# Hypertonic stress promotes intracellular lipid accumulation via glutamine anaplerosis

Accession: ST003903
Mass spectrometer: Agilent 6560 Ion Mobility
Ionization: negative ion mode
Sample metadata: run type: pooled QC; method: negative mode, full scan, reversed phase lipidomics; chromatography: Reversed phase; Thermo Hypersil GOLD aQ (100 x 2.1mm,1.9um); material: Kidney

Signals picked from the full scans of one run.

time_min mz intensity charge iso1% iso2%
14.39 1575.2218 8.9e3 - - -
14.40 741.5620 2.0e4 - - -
14.40 839.6207 1.1e4 - - -
14.40 493.4979 9.8e3 - - -
14.40 848.5895 7.8e3 - - -
14.42 871.6178 2.3e4 - - -
14.42 923.6454 1.5e4 - - -
14.42 649.6447 1.4e4 1 46 -
14.42 1672.2376 1.3e4 1 98 58
14.45 897.6304 1.8e4 1 51 -
14.45 622.5793 1.2e4 - - -
14.47 872.6207 1.3e4 - - -
14.47 1584.1839 1.2e4 1 113 -
14.47 835.7427 1.2e4 - - -
14.47 379.0080 8.6e3 - - -
14.47 779.7074 8.2e3 - - -
14.47 878.6156 7.8e3 - - -
14.49 864.5735 1.2e4 - - -
14.49 1656.2464 9.2e3 1 96 -
14.49 924.6481 8.8e3 - - -
14.50 801.6095 1.1e4 - - -
14.50 726.6239 1.0e4 - - -
14.50 747.6870 9.8e3 - - -
14.50 276.9962 8.4e3 - - -
14.52 910.6253 1.5e4 1 64 -
14.52 661.6465 1.4e4 - - -
14.52 787.5316 8.8e3 - - -
14.52 411.0123 8.6e3 - - -
14.54 241.0075 9.1e3 - - -
14.54 176.9978 9.1e3 - - -
14.54 347.0095 7.6e3 - - -
14.55 731.6905 1.9e4 1 60 -
14.55 239.0591 1.8e4 - - -
14.55 313.0777 1.5e4 - - -
14.55 165.0400 1.3e4 - - -
14.55 691.0365 8.8e3 - - -
14.55 264.9911 7.8e3 - - -
14.57 286.9978 1.1e4 - - -
14.57 565.5191 9.6e3 - - -
14.57 242.9909 9.5e3 - - -
14.57 811.5307 9.0e3 - - -
14.57 581.0210 8.1e3 - - -
14.57 231.0029 8.0e3 - - -
14.57 731.0411 7.8e3 - - -
14.58 567.0249 8.5e3 - - -
14.60 903.6306 1.8e4 1 57 -
14.60 877.6133 1.5e4 - - -
14.60 703.5464 1.4e4 - - -
14.60 775.7220 1.1e4 - - -
14.60 1526.1785 9.0e3 1 105 -
14.62 784.5883 2.4e4 1 61 -
14.62 1458.1225 2.2e4 1 100 -
14.62 820.6094 1.4e4 1 63 -
14.62 1474.1472 9.6e3 1 97 -
14.62 501.0230 9.3e3 - - -
14.62 665.0360 9.1e3 - - -
14.62 893.7801 8.3e3 - - -
14.65 821.7512 1.5e4 1 53 -
14.65 1544.1830 1.4e4 - - -
14.65 549.5242 1.1e4 - - -
14.65 369.0050 1.0e4 - - -
14.67 1484.1374 1.9e4 1 99 110
14.67 507.5129 1.2e4 - - -
14.68 1460.1342 1.7e4 1 81 -
14.68 1492.9216 1.2e4 1 98 -
14.68 1510.1524 1.2e4 1 89 96
14.70 840.5936 1.7e4 - - -
14.70 1534.8933 1.7e4 1 91 -
14.70 877.7827 1.2e4 - - -
14.70 707.5924 1.0e4 - - -
14.70 806.7338 9.2e3 - - -
14.72 592.5688 2.4e4 1 50 -
14.72 692.6607 1.3e4 - - -
14.72 618.5822 1.2e4 - - -
14.72 644.5978 1.1e4 - - -
14.72 565.5536 1.1e4 - - -
14.73 1016.7233 1.8e4 1 60 -
14.75 721.6686 2.0e4 - - -
14.75 673.6492 1.7e4 1 54 -
14.75 1519.1585 9.2e3 - - -
14.75 1136.7207 8.8e3 - - -
14.77 747.7163 2.4e4 1 50 -
14.77 990.7083 2.1e4 1 55 -
14.77 774.5604 1.7e4 - - -
14.77 1488.1641 1.6e4 1 73 -
14.77 789.7318 1.4e4 - - -
14.77 155.0710 9.0e3 - - -
14.77 579.5353 8.4e3 - - -
14.77 1545.1787 8.1e3 - - -
14.78 875.6830 1.5e4 - - -
14.80 919.6267 1.7e4 1 63 -
14.80 1135.7174 1.3e4 - - -
14.80 850.6045 1.1e4 - - -
14.80 264.9919 1.0e4 - - -
14.80 969.0618 7.8e3 - - -
14.80 272.9968 7.6e3 - - -
14.82 1161.7336 9.6e3 - - -
14.82 945.6430 8.3e3 - - -
14.82 1515.1844 7.7e3 - - -
14.82 667.5146 7.6e3 - - -
14.83 297.0004 1.1e4 - - -
14.83 337.0043 1.0e4 - - -
14.83 957.0624 7.9e3 - - -
14.85 413.0113 1.3e4 - - -
14.85 693.6646 1.1e4 - - -
14.85 429.0151 1.1e4 - - -
14.85 349.0052 1.0e4 - - -
14.85 254.9872 9.8e3 - - -
14.85 951.0591 8.2e3 - - -
14.87 910.6480 2.2e4 - - -
14.87 693.0378 1.1e4 - - -
14.87 819.0490 1.1e4 - - -
14.87 295.0032 1.0e4 - - -
14.87 799.0492 9.5e3 - - -
14.87 829.0495 9.0e3 - - -
14.87 909.0578 8.8e3 - - -
14.87 863.0547 8.5e3 - - -
14.87 927.0593 8.4e3 - - -
14.88 911.6498 2.4e4 1 40 -
14.88 269.0008 1.4e4 - - -
14.88 403.0105 1.0e4 - - -
14.88 783.0465 9.9e3 - - -
14.88 303.0033 9.8e3 - - -
14.88 845.0498 9.7e3 - - -
14.88 897.0568 9.2e3 - - -
14.88 881.0562 8.9e3 - - -
14.88 231.0036 8.8e3 - - -
14.88 959.0601 7.8e3 - - -
14.90 1207.8021 1.2e4 - - -
14.90 325.0023 1.1e4 - - -
14.90 329.0049 1.0e4 - - -
14.90 781.0463 1.0e4 - - -
14.90 963.0617 8.0e3 - - -
14.92 603.0304 9.9e3 - - -
14.92 353.0068 9.8e3 - - -
14.92 806.7396 8.5e3 - - -
14.93 866.5916 2.1e4 1 55 -
14.93 299.0006 1.2e4 - - -
14.93 230.9871 1.1e4 - - -
14.93 905.8127 1.1e4 - - -
14.93 463.0155 1.1e4 - - -
14.93 820.7461 1.1e4 - - -
14.93 365.0113 1.0e4 - - -
14.93 254.9924 1.0e4 - - -
14.93 833.0505 9.8e3 - - -
14.93 811.0497 9.6e3 - - -
14.93 913.0583 9.3e3 - - -
14.93 266.9997 9.2e3 - - -
14.93 925.0594 9.2e3 - - -
14.93 943.0586 8.3e3 - - -
14.93 719.6543 8.1e3 - - -
14.95 896.6468 2.3e4 1 61 53
14.95 808.6631 2.0e4 - - -
14.95 922.6588 1.7e4 1 60 -
14.95 847.7790 1.7e4 1 55 -
14.95 807.7409 1.6e4 - - -
14.95 861.7799 1.5e4 - - -
14.95 579.5355 1.3e4 - - -
14.95 469.0193 1.3e4 - - -
14.95 640.5889 1.2e4 - - -
14.95 863.7762 1.2e4 - - -
14.95 759.7213 1.1e4 - - -
14.95 313.0057 1.1e4 - - -
14.95 785.0465 1.1e4 - - -
14.95 475.0181 1.1e4 - - -
14.95 655.0357 1.1e4 - - -
14.95 246.9998 1.1e4 - - -
14.95 1094.9282 1.0e4 - - -
14.95 759.0437 1.0e4 - - -
14.95 296.9959 1.0e4 - - -
14.95 831.7697 9.7e3 - - -
14.95 393.0092 9.6e3 - - -
14.95 859.7733 9.6e3 - - -
14.95 224.9981 9.2e3 - - -
14.95 895.0550 9.1e3 - - -
14.95 963.8516 9.0e3 - - -
14.95 911.0586 9.0e3 - - -
14.95 929.0595 8.7e3 - - -
14.95 607.5679 8.5e3 - - -
14.95 935.0581 8.3e3 - - -
14.95 961.8512 8.3e3 - - -
14.95 919.0569 8.2e3 - - -
14.95 923.0579 8.1e3 - - -
14.95 939.0583 7.8e3 - - -
14.97 317.0031 1.2e4 - - -
14.97 417.0124 1.1e4 - - -
14.97 315.0051 1.0e4 - - -
14.97 917.8193 9.7e3 - - -
14.97 274.9980 9.5e3 - - -
14.97 271.1906 9.5e3 - - -
14.97 790.7345 8.9e3 - - -
14.97 933.8190 8.7e3 - - -
14.97 887.0553 8.6e3 - - -
14.97 279.0029 8.3e3 - - -
14.97 917.0582 8.3e3 - - -
14.97 313.2377 8.2e3 - - -
14.97 865.7810 7.9e3 - - -
14.98 451.0145 1.2e4 - - -
14.98 919.8222 1.1e4 - - -
14.98 479.0196 1.1e4 - - -
